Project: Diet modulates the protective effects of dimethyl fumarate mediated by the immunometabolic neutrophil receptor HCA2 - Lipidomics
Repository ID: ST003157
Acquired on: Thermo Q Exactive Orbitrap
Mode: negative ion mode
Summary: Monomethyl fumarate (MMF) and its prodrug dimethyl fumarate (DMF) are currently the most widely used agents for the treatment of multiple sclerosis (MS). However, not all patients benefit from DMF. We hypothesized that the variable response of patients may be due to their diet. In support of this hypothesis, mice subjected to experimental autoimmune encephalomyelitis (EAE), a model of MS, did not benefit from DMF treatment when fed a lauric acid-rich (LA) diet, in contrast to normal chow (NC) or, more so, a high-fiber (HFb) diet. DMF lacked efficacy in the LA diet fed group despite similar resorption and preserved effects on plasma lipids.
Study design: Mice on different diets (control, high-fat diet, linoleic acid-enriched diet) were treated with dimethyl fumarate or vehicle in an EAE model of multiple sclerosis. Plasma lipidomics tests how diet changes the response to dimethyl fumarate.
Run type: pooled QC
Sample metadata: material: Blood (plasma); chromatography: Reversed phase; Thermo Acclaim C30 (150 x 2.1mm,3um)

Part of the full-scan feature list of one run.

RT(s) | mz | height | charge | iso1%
746 | 871.6716 | 1.1e5 | - | -
746 | 2023.1749 | 9.8e4 | - | -
746 | 370.2251 | 9.4e4 | - | -
746 | 941.5895 | 9.3e4 | - | -
746 | 315.0422 | 8.9e4 | - | -
746 | 370.4756 | 8.7e4 | - | -
746 | 1399.8720 | 8.3e4 | - | -
746 | 933.4196 | 8.1e4 | - | -
746 | 2023.6681 | 8.1e4 | - | -
746 | 1752.8437 | 7.8e4 | 1 | 100
746 | 2418.4624 | 7.5e4 | - | -
746 | 896.6397 | 7.3e4 | - | -
746 | 1900.2035 | 7.3e4 | - | -
746 | 1860.1776 | 7.0e4 | - | -
746 | 1929.1698 | 6.9e4 | 1 | 95
746 | 1984.1625 | 6.7e4 | - | -
746 | 1339.7224 | 6.6e4 | - | -
746 | 872.5984 | 6.0e4 | - | -
746 | 1588.1730 | 5.4e4 | - | -
750 | 1668.2193 | 4.1e5 | 1 | 90
750 | 1464.8987 | 3.1e5 | 1 | 82
750 | 1736.2066 | 3.1e5 | 1 | 96
750 | 1804.1908 | 2.8e5 | 1 | 88
750 | 846.5808 | 2.7e5 | 1 | 58
750 | 2360.4793 | 2.1e5 | 1 | 143
750 | 873.6008 | 1.7e5 | 1 | 54
750 | 1872.1790 | 1.7e5 | 1 | 113
750 | 780.5578 | 1.6e5 | - | -
750 | 1168.7516 | 1.6e5 | 2 | 186
750 | 1656.2249 | 1.5e5 | 1 | 98
750 | 938.6135 | 1.4e5 | - | -
750 | 1694.2376 | 1.2e5 | 1 | 117
750 | 1074.5904 | 1.1e5 | - | -
750 | 1271.2353 | 1.1e5 | 2 | 76
750 | 1724.2130 | 1.0e5 | 1 | 139
750 | 1237.2419 | 1.0e5 | - | -
750 | 1792.1970 | 9.9e4 | 1 | 142
750 | 1763.2245 | 9.2e4 | - | -
750 | 1830.2071 | 8.7e4 | 1 | 117
750 | 459.3286 | 4.3e4 | - | -
753 | 1128.5615 | 5.8e5 | 1 | 66
753 | 1196.5491 | 3.8e5 | - | -
753 | 915.6059 | 2.4e5 | - | -
753 | 1264.5344 | 2.2e5 | 1 | 58
753 | 914.5675 | 1.7e5 | - | -
753 | 982.5539 | 1.5e5 | - | -
753 | 1940.1682 | 1.3e5 | 1 | 89
753 | 1050.5430 | 1.2e5 | - | -
753 | 1006.6015 | 1.2e5 | - | -
753 | 1070.5294 | 1.0e5 | - | -
753 | 1009.5771 | 9.7e4 | - | -
753 | 1198.5568 | 8.4e4 | - | -
753 | 2008.1560 | 8.3e4 | - | -
753 | 1142.5777 | 7.7e4 | - | -
753 | 1054.5599 | 6.1e4 | - | -
753 | 1190.5299 | 6.1e4 | - | -
753 | 1400.5091 | 5.9e4 | - | -
755 | 810.6052 | 1.8e5 | 1 | 48
755 | 702.5473 | 1.5e5 | - | -
755 | 352.8546 | 6.4e4 | - | -
755 | 1997.1499 | 5.5e4 | - | -
758 | 965.6225 | 3.3e5 | 1 | 49
758 | 892.6460 | 2.1e5 | 1 | 55
758 | 501.4330 | 1.4e5 | - | -
758 | 1101.5967 | 1.3e5 | 1 | 47
760 | 769.6250 | 5.1e5 | 1 | 59
760 | 1455.3791 | 3.3e5 | - | -
760 | 1277.8122 | 2.8e5 | 1 | 66
760 | 906.6256 | 2.5e5 | 1 | 59
760 | 1658.8409 | 2.3e5 | 1 | 80
760 | 1033.6103 | 1.9e5 | 1 | 65
760 | 714.5115 | 1.7e5 | - | -
760 | 2266.4718 | 1.2e5 | - | -
760 | 2268.4871 | 1.2e5 | - | -
760 | 879.6077 | 8.9e4 | - | -
760 | 1497.8892 | 7.9e4 | - | -
763 | 942.5693 | 4.9e5 | 1 | 51
763 | 610.5433 | 4.8e5 | - | -
763 | 871.6209 | 4.2e5 | - | -
763 | 1010.5559 | 3.6e5 | 1 | 57
763 | 1078.5455 | 2.1e5 | - | -
763 | 939.6101 | 1.6e5 | - | -
763 | 1007.6000 | 1.0e5 | - | -
763 | 703.5506 | 5.9e4 | - | -
766 | 743.6087 | 4.9e5 | 1 | 41
766 | 2242.4741 | 3.4e5 | 1 | 139
766 | 1730.1751 | 2.7e5 | 1 | 99
766 | 2311.4642 | 2.2e5 | 1 | 69
766 | 1438.8820 | 2.0e5 | 1 | 83
766 | 756.5929 | 1.9e5 | - | -
766 | 1645.2198 | 1.6e5 | - | -
766 | 864.6106 | 1.4e5 | - | -
766 | 995.6026 | 1.2e5 | - | -
766 | 1713.2076 | 1.2e5 | - | -
766 | 1849.1854 | 1.0e5 | - | -
769 | 361.1637 | 4.9e5 | - | -
769 | 1662.1859 | 3.7e5 | 1 | 87
769 | 794.5336 | 2.6e5 | 1 | 62
769 | 1715.2194 | 2.2e5 | 1 | 63
769 | 1143.7454 | 1.9e5 | 2 | 104
769 | 1782.2042 | 1.9e5 | - | -
769 | 1591.2385 | 1.8e5 | 1 | 83
769 | 2518.7796 | 1.6e5 | - | -
769 | 1584.9379 | 1.5e5 | 1 | 112
769 | 1617.2552 | 1.2e5 | - | -
769 | 1659.2277 | 1.2e5 | 1 | 108
769 | 1606.5297 | 1.0e5 | - | -
769 | 1765.9504 | 7.2e4 | - | -
772 | 914.6125 | 5.6e5 | 1 | 62
772 | 978.5407 | 4.7e5 | 1 | 53
772 | 1646.2303 | 4.1e5 | 1 | 94
772 | 2611.7662 | 3.6e5 | 1 | 171
772 | 1540.1678 | 3.5e5 | 1 | 93
772 | 820.5492 | 3.3e5 | 1 | 48
772 | 1046.5255 | 3.0e5 | 1 | 53
772 | 894.6201 | 3.0e5 | 1 | 45
772 | 794.5711 | 2.8e5 | - | -
772 | 773.5336 | 2.8e5 | - | -
772 | 2679.7586 | 2.6e5 | 1 | 121
772 | 876.6363 | 2.1e5 | - | -
772 | 1637.2021 | 1.8e5 | 1 | 76
772 | 962.5686 | 1.7e5 | - | -
772 | 1486.9014 | 1.7e5 | 1 | 80
772 | 1766.1433 | 1.5e5 | 1 | 131
772 | 1834.1292 | 1.3e5 | - | -
772 | 746.5151 | 1.3e5 | - | -
772 | 2467.7730 | 1.3e5 | - | -
772 | 1604.2177 | 1.2e5 | - | -
772 | 918.5890 | 1.2e5 | - | -
772 | 1019.5415 | 1.1e5 | - | -
772 | 2398.7849 | 1.1e5 | - | -
772 | 1842.1728 | 1.0e5 | - | -
772 | 1963.1564 | 9.8e4 | - | -
772 | 1081.7877 | 8.3e4 | - | -
775 | 971.6641 | 5.5e5 | 1 | 70
775 | 849.5960 | 4.5e5 | 1 | 61
775 | 1610.1859 | 3.8e5 | 1 | 74
775 | 2498.8456 | 3.6e5 | 1 | 150
775 | 2430.8626 | 3.3e5 | 1 | 159
775 | 778.5781 | 2.7e5 | 1 | 49
775 | 2502.8393 | 1.8e5 | 1 | 60
775 | 2747.7395 | 1.6e5 | 1 | 137
775 | 1705.1904 | 1.6e5 | 1 | 86
775 | 1030.5550 | 1.6e5 | 1 | 60
775 | 834.6972 | 1.5e5 | - | -
775 | 840.5745 | 1.5e5 | - | -
775 | 1773.1672 | 1.4e5 | 1 | 74
775 | 1131.6037 | 1.2e5 | 1 | 89
775 | 893.5722 | 1.2e5 | - | -
775 | 2557.7978 | 1.1e5 | - | -
775 | 1633.2281 | 1.1e5 | 1 | 153
775 | 916.5686 | 1.1e5 | - | -
775 | 1199.5925 | 1.1e5 | - | -
775 | 2559.7956 | 1.0e5 | - | -
775 | 946.5880 | 1.0e5 | - | -
775 | 984.5639 | 1.0e5 | - | -
775 | 1701.2191 | 8.8e4 | - | -
775 | 2627.7800 | 8.3e4 | - | -
778 | 1779.2438 | 5.4e5 | 1 | 105
778 | 890.5683 | 4.7e5 | 1 | 47
778 | 1847.2292 | 3.9e5 | 1 | 74
778 | 870.6228 | 3.9e5 | - | -
778 | 836.5818 | 3.3e5 | 1 | 68
778 | 2566.8400 | 2.9e5 | 1 | 151
778 | 1678.1709 | 2.7e5 | 1 | 105
778 | 869.6748 | 2.5e5 | 1 | 43
778 | 2634.8167 | 1.8e5 | 1 | 182
778 | 1770.2086 | 1.7e5 | 1 | 101
778 | 2637.8173 | 1.6e5 | - | -
778 | 1773.1788 | 1.6e5 | 1 | 64
778 | 1702.2210 | 1.6e5 | 1 | 121
778 | 832.7387 | 1.3e5 | - | -
778 | 2602.7545 | 1.1e5 | - | -
778 | 2704.8103 | 1.1e5 | - | -
778 | 1819.1601 | 1.0e5 | - | -
778 | 362.1672 | 9.7e4 | - | -
778 | 2671.7432 | 9.4e4 | - | -
778 | 2491.8133 | 7.2e4 | 1 | 156
778 | 2706.7909 | 7.1e4 | - | -
778 | 1267.5805 | 6.8e4 | - | -
778 | 1665.9585 | 5.5e4 | - | -
781 | 1746.1599 | 2.1e5 | 1 | 115
781 | 917.5866 | 2.1e5 | - | -
781 | 1915.2178 | 1.9e5 | 1 | 91
781 | 1838.1987 | 1.5e5 | 1 | 85
781 | 886.5994 | 1.4e5 | 1 | 48
781 | 1841.1707 | 1.1e5 | - | -
781 | 1908.1757 | 1.1e5 | - | -
781 | 2816.7299 | 1.1e5 | - | -
781 | 916.6173 | 1.0e5 | - | -
781 | 1886.1432 | 1.0e5 | - | -
781 | 1565.9656 | 5.1e4 | - | -
784 | 958.5565 | 4.2e5 | 1 | 49
784 | 1059.6234 | 3.8e5 | 1 | 55
784 | 1960.1488 | 3.4e5 | 1 | 113
784 | 1026.5443 | 3.2e5 | 1 | 51
784 | 982.5982 | 3.0e5 | 1 | 50
784 | 1114.5135 | 1.7e5 | 1 | 69
784 | 2096.1246 | 1.6e5 | 1 | 97
784 | 985.5749 | 1.5e5 | 1 | 64
784 | 1814.1479 | 1.5e5 | 1 | 97
784 | 1098.5426 | 1.4e5 | 1 | 70
784 | 1882.1313 | 1.1e5 | 1 | 109
784 | 1983.2085 | 1.1e5 | 1 | 99
784 | 2164.1044 | 1.0e5 | - | -
784 | 2043.1568 | 9.2e4 | - | -
784 | 1465.9719 | 8.9e4 | - | -
784 | 913.6203 | 7.9e4 | - | -
784 | 1975.1743 | 7.6e4 | - | -
784 | 1950.1193 | 7.5e4 | 1 | 128
784 | 1977.1491 | 7.5e4 | - | -
784 | 1910.1567 | 7.3e4 | - | -
784 | 981.6049 | 5.8e4 | - | -
787 | 1240.5335 | 4.9e5 | 1 | 64
787 | 908.6401 | 3.4e5 | 1 | 50
787 | 1308.5207 | 3.1e5 | 1 | 59
787 | 1050.5867 | 2.6e5 | 1 | 59
787 | 1094.5299 | 2.3e5 | 1 | 54
787 | 2028.1362 | 2.1e5 | 1 | 122
787 | 1127.6103 | 2.1e5 | 1 | 57
787 | 1118.5754 | 2.1e5 | 1 | 56
787 | 1376.5089 | 1.8e5 | 1 | 55
787 | 1162.5167 | 1.7e5 | - | -
787 | 1053.5601 | 1.6e5 | 1 | 52
787 | 1186.5644 | 1.6e5 | 1 | 57
787 | 1254.5524 | 1.5e5 | - | -
787 | 1195.6004 | 1.2e5 | - | -
787 | 1121.5479 | 1.1e5 | - | -
787 | 1166.5311 | 1.1e5 | - | -
787 | 1182.5015 | 1.1e5 | - | -
787 | 1230.5044 | 1.1e5 | - | -
787 | 1189.5341 | 1.0e5 | - | -
787 | 1250.4866 | 9.6e4 | - | -
787 | 1263.5849 | 9.3e4 | - | -
787 | 1298.4928 | 8.7e4 | 1 | 70
787 | 1322.5398 | 8.3e4 | - | -
787 | 1164.5152 | 7.1e4 | - | -
787 | 966.5715 | 6.1e4 | - | -
787 | 1234.5170 | 5.9e4 | - | -
790 | 780.6381 | 5.4e5 | 1 | 48
790 | 1211.8037 | 1.6e5 | 1 | 76
790 | 1714.2224 | 1.2e5 | - | -
790 | 1444.4992 | 1.2e5 | - | -
790 | 1165.7957 | 1.1e5 | - | -
790 | 996.5593 | 5.8e4 | - | -
790 | 1986.1742 | 5.1e4 | 1 | 111
790 | 1034.5596 | 4.0e4 | - | -
790 | 845.6126 | 4.0e4 | - | -
793 | 709.5543 | 1.5e5 | 1 | 47
793 | 1782.2040 | 1.2e5 | 1 | 99
793 | 1548.8779 | 1.0e5 | 1 | 104
793 | 928.5717 | 1.0e5 | - | -
793 | 1850.1938 | 7.8e4 | 1 | 155
793 | 1918.1804 | 7.8e4 | - | -
793 | 1000.5138 | 6.5e4 | - | -
793 | 1821.2195 | 5.9e4 | - | -
793 | 940.6318 | 5.9e4 | - | -
793 | 1920.1836 | 5.3e4 | - | -
793 | 2054.1506 | 4.4e4 | - | -
795 | 769.6254 | 5.3e5 | 1 | 48
795 | 798.6050 | 4.9e5 | 1 | 54
795 | 1062.5899 | 4.5e5 | 1 | 53
795 | 796.5506 | 3.0e5 | 1 | 44
795 | 866.6309 | 2.7e5 | 1 | 54
795 | 790.6009 | 2.5e5 | 1 | 41
795 | 868.6124 | 1.4e5 | - | -
795 | 864.5374 | 1.3e5 | - | -
795 | 1646.2315 | 1.2e5 | - | -
795 | 932.5261 | 1.1e5 | 1 | 45
795 | 848.5957 | 8.9e4 | - | -
795 | 1753.2305 | 7.5e4 | - | -
795 | 1618.2655 | 7.0e4 | - | -
795 | 1685.2453 | 6.7e4 | - | -
795 | 819.6206 | 5.3e4 | - | -
795 | 1076.6078 | 5.3e4 | - | -
795 | 1144.5950 | 5.2e4 | - | -
795 | 1200.5773 | 4.8e4 | - | -
795 | 748.5331 | 4.4e4 | - | -
795 | 981.5335 | 4.4e4 | - | -
795 | 1222.5639 | 4.1e4 | - | -
795 | 1023.5836 | 3.7e4 | - | -
798 | 965.6232 | 3.8e5 | 1 | 58
798 | 1130.5786 | 2.8e5 | 1 | 61
798 | 1033.6107 | 2.5e5 | 1 | 54
798 | 950.6147 | 2.2e5 | 1 | 58
798 | 1198.5661 | 2.2e5 | - | -
798 | 844.5507 | 1.9e5 | 1 | 50
798 | 1101.5981 | 1.8e5 | 1 | 53
798 | 1169.5868 | 1.3e5 | 1 | 58
798 | 1018.6040 | 1.2e5 | 1 | 53
798 | 912.5397 | 9.7e4 | 1 | 58
798 | 1237.5743 | 8.8e4 | - | -
798 | 771.5782 | 8.5e4 | - | -
798 | 1086.5909 | 8.2e4 | 1 | 65
798 | 1052.5543 | 7.6e4 | - | -
798 | 1120.5441 | 6.6e4 | - | -
798 | 1154.5812 | 6.1e4 | 1 | 52
798 | 979.6462 | 5.1e4 | - | -
798 | 1008.6212 | 5.0e4 | - | -
798 | 1256.5157 | 4.8e4 | - | -
798 | 955.5925 | 4.8e4 | - | -
798 | 1072.5457 | 4.4e4 | - | -
798 | 873.6457 | 4.3e4 | - | -
798 | 1140.5332 | 4.1e4 | - | -
798 | 1079.5803 | 4.1e4 | - | -
798 | 632.5517 | 4.0e4 | - | -
798 | 1208.5213 | 3.6e4 | - | -
798 | 1011.5932 | 3.6e4 | - | -
801 | 767.4462 | 6.0e5 | 1 | 45
801 | 777.4747 | 4.7e5 | 1 | 50
801 | 757.4173 | 3.4e5 | 1 | 49
801 | 791.4898 | 1.3e5 | - | -
801 | 1152.4841 | 4.4e4 | - | -
801 | 649.5432 | 3.9e4 | - | -
804 | 812.5469 | 2.6e5 | 1 | 52
804 | 880.5348 | 1.3e5 | 1 | 56
804 | 948.5226 | 1.1e5 | 1 | 60
804 | 1016.5109 | 9.2e4 | 1 | 46
804 | 891.6058 | 7.3e4 | 1 | 58
804 | 881.6809 | 5.4e4 | - | -
804 | 1084.4978 | 5.2e4 | - | -
806 | 1468.8959 | 4.8e5 | 1 | 80
806 | 676.3997 | 5.7e4 | - | -
806 | 824.6221 | 5.4e4 | - | -
806 | 648.3682 | 5.1e4 | - | -
806 | 888.6149 | 4.1e4 | - | -
809 | 838.6016 | 3.8e5 | 1 | 55
809 | 1456.8954 | 2.2e5 | 1 | 75
809 | 722.5176 | 1.3e5 | 1 | 47
809 | 1381.8641 | 1.1e5 | 1 | 82
809 | 906.5890 | 8.7e4 | 1 | 53
809 | 940.6861 | 8.2e4 | 1 | 62
809 | 845.6367 | 7.3e4 | - | -
809 | 790.5794 | 5.9e4 | - | -
809 | 1524.8838 | 4.7e4 | 1 | 64
809 | 934.6619 | 4.7e4 | 1 | 65
809 | 1042.5673 | 3.8e4 | 1 | 59
810 | 842.6334 | 4.9e5 | 1 | 52
810 | 920.6503 | 2.5e5 | 1 | 54
810 | 869.6523 | 2.4e5 | 1 | 38
810 | 1494.9117 | 2.3e5 | 1 | 77
810 | 868.6495 | 1.8e5 | - | -
810 | 988.6373 | 6.0e4 | 1 | 54
810 | 1449.8514 | 5.9e4 | 1 | 80
810 | 974.5784 | 5.7e4 | 1 | 66
812 | 529.4653 | 1.2e5 | 1 | 42
812 | 812.5864 | 8.1e4 | 1 | 54
812 | 1562.8973 | 3.7e4 | 1 | 94
812 | 665.3683 | 3.6e4 | - | -
814 | 786.5709 | 2.6e5 | 1 | 50
814 | 894.6665 | 5.6e4 | 1 | 65
814 | 854.5581 | 5.3e4 | - | -
814 | 612.5609 | 4.4e4 | - | -
814 | 525.4341 | 3.9e4 | 1 | 39
817 | 764.5645 | 9.6e4 | 1 | 47
817 | 1034.7419 | 8.7e4 | 1 | 64
817 | 1402.5280 | 6.7e4 | 1 | 71
817 | 916.6518 | 5.0e4 | 1 | 73
817 | 1470.5184 | 5.0e4 | - | -
817 | 988.7364 | 3.8e4 | - | -
817 | 1538.5068 | 3.6e4 | 1 | 69
819 | 1266.5526 | 1.4e5 | 1 | 69
819 | 1199.5688 | 1.1e5 | - | -
819 | 1334.5407 | 9.9e4 | 1 | 72
819 | 1188.5334 | 5.6e4 | - | -
819 | 1324.5082 | 3.5e4 | - | -
821 | 862.6018 | 6.1e5 | 1 | 54
821 | 609.5610 | 4.5e5 | 1 | 45
821 | 563.5550 | 3.0e5 | 1 | 40
821 | 626.5515 | 1.8e5 | 1 | 41
821 | 599.5324 | 1.3e5 | 1 | 40
821 | 998.5784 | 7.3e4 | 1 | 63
821 | 1066.5666 | 5.9e4 | 1 | 65
821 | 677.5494 | 5.5e4 | - | -
821 | 805.6485 | 4.2e4 | - | -
821 | 1134.5539 | 3.8e4 | 1 | 68
821 | 500.7871 | 3.4e4 | - | -
823 | 930.5901 | 1.3e5 | 1 | 59
823 | 794.5762 | 7.5e4 | 1 | 52
823 | 800.6127 | 4.2e4 | - | -
823 | 1212.5833 | 3.8e4 | - | -
825 | 870.6254 | 1.2e5 | 1 | 46
825 | 943.6782 | 7.8e4 | 1 | 49
825 | 1355.8482 | 4.6e4 | 1 | 63
825 | 1011.6662 | 4.2e4 | 1 | 69
827 | 875.6909 | 3.0e5 | 1 | 59
827 | 972.5615 | 1.2e5 | 1 | 48
827 | 1040.5500 | 8.1e4 | 1 | 55
827 | 1108.5375 | 5.1e4 | 1 | 59
827 | 1176.5241 | 3.6e4 | - | -
829 | 911.6528 | 5.8e5 | 1 | 60
829 | 826.6466 | 4.8e5 | 1 | 45
829 | 783.6422 | 3.9e5 | 1 | 54
829 | 780.6399 | 3.4e5 | 1 | 50
829 | 979.6405 | 3.4e5 | 1 | 56
829 | 890.6334 | 2.5e5 | 1 | 46
829 | 1047.6284 | 2.4e5 | 1 | 54
829 | 904.5736 | 2.1e5 | 1 | 49
829 | 754.5795 | 1.4e5 | 1 | 53
829 | 816.6175 | 1.3e5 | 1 | 40
